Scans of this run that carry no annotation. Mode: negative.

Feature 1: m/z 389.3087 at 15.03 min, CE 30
54.385 -> 4, 59.014 -> 100, 87.009 -> 5, 321.654 -> 5

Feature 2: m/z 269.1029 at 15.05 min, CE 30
143.072 -> 100

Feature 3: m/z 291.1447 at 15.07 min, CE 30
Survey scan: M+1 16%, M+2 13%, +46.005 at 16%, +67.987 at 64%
59.014 -> 48, 61.988 -> 100, 253.070 -> 33, 266.817 -> 35, 291.147 -> 54

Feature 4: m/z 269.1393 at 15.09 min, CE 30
66.017 -> 100

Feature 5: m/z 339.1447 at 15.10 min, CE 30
79.080 -> 87, 284.325 -> 100, 333.945 -> 97

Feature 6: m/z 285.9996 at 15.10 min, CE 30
59.014 -> 100

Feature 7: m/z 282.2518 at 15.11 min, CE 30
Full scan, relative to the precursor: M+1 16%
61.552 -> 7, 64.394 -> 6, 69.835 -> 6, 282.252 -> 100

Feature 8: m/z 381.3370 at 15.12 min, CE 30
50.169 -> 79, 70.190 -> 80, 76.458 -> 79, 90.123 -> 87, 94.028 -> 86, 129.369 -> 100, 237.367 -> 86, 328.520 -> 93

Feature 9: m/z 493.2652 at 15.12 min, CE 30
59.014 -> 100, 61.022 -> 47, 61.988 -> 52, 68.933 -> 49, 444.379 -> 55

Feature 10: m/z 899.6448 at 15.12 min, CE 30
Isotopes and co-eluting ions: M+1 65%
95.423 -> 15, 102.430 -> 14, 135.579 -> 13, 141.017 -> 100, 743.607 -> 40

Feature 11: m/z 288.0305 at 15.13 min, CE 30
59.014 -> 100, 185.962 -> 4, 203.973 -> 12, 227.973 -> 17

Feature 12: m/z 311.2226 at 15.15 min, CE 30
105.943 -> 50, 311.222 -> 100

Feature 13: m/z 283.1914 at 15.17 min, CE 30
283.194 -> 2, 283.264 -> 100

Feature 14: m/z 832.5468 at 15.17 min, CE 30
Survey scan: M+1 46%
259.241 -> 5, 280.238 -> 4, 303.233 -> 100, 303.275 -> 6, 304.239 -> 5, 446.306 -> 5, 464.317 -> 15, 750.546 -> 21

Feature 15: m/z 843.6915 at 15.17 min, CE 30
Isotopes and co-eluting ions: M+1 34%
191.164 -> 26, 211.040 -> 29, 279.233 -> 100, 280.237 -> 59, 433.858 -> 29, 680.458 -> 34

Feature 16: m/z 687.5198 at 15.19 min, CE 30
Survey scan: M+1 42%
113.120 -> 94, 533.710 -> 86, 575.469 -> 100

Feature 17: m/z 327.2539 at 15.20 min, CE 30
59.014 -> 58, 60.040 -> 19, 73.969 -> 17, 213.081 -> 16, 314.175 -> 17, 327.256 -> 100

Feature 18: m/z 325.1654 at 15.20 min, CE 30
136.173 -> 100

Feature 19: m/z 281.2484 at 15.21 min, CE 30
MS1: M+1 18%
237.186 -> 1, 281.249 -> 100

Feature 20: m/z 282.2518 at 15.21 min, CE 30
67.400 -> 7, 70.503 -> 8, 72.936 -> 7, 116.630 -> 8, 151.461 -> 7, 195.279 -> 7, 201.026 -> 10, 242.357 -> 7, 282.252 -> 100

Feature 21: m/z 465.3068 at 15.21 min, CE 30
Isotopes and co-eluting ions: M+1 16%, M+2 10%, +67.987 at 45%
59.014 -> 100, 61.988 -> 28, 144.317 -> 19, 405.291 -> 38

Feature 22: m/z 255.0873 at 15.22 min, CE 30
78.934 -> 100

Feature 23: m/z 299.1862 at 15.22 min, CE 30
51.017 -> 24, 59.014 -> 39, 76.042 -> 21, 87.009 -> 37, 146.941 -> 23, 217.003 -> 29, 228.021 -> 20, 299.189 -> 100

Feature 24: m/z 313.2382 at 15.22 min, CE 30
59.014 -> 100, 70.896 -> 17, 91.022 -> 33, 148.979 -> 20, 313.239 -> 43

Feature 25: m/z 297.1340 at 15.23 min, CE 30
297.203 -> 8, 297.244 -> 100, 297.281 -> 19, 297.373 -> 4

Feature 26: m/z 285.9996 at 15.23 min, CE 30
59.014 -> 100, 96.931 -> 21, 246.904 -> 24, 262.125 -> 28

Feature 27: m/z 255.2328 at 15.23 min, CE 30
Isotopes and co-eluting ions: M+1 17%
87.009 -> 1, 255.232 -> 100

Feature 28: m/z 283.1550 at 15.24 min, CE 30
283.156 -> 1, 283.196 -> 2, 283.264 -> 100

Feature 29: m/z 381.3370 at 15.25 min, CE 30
73.403 -> 12, 83.762 -> 13, 107.349 -> 13, 109.003 -> 14, 153.169 -> 11, 381.333 -> 100

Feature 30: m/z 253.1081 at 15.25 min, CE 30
59.914 -> 12, 108.033 -> 12, 209.155 -> 100, 253.108 -> 15

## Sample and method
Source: Caenorhabditis elegans
Instrument: Thermo Orbitrap ID-X Tribrid
Method: negative mode lipidomics, C18
Medium: NGM plates with OP50, 51 mM NaCl
Genotype: osm-8(dr170) mutant
Time: day 1 adult
Material: whole worms (day 1 adults)
This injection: sample source: C.Elegans tissue
Dataset: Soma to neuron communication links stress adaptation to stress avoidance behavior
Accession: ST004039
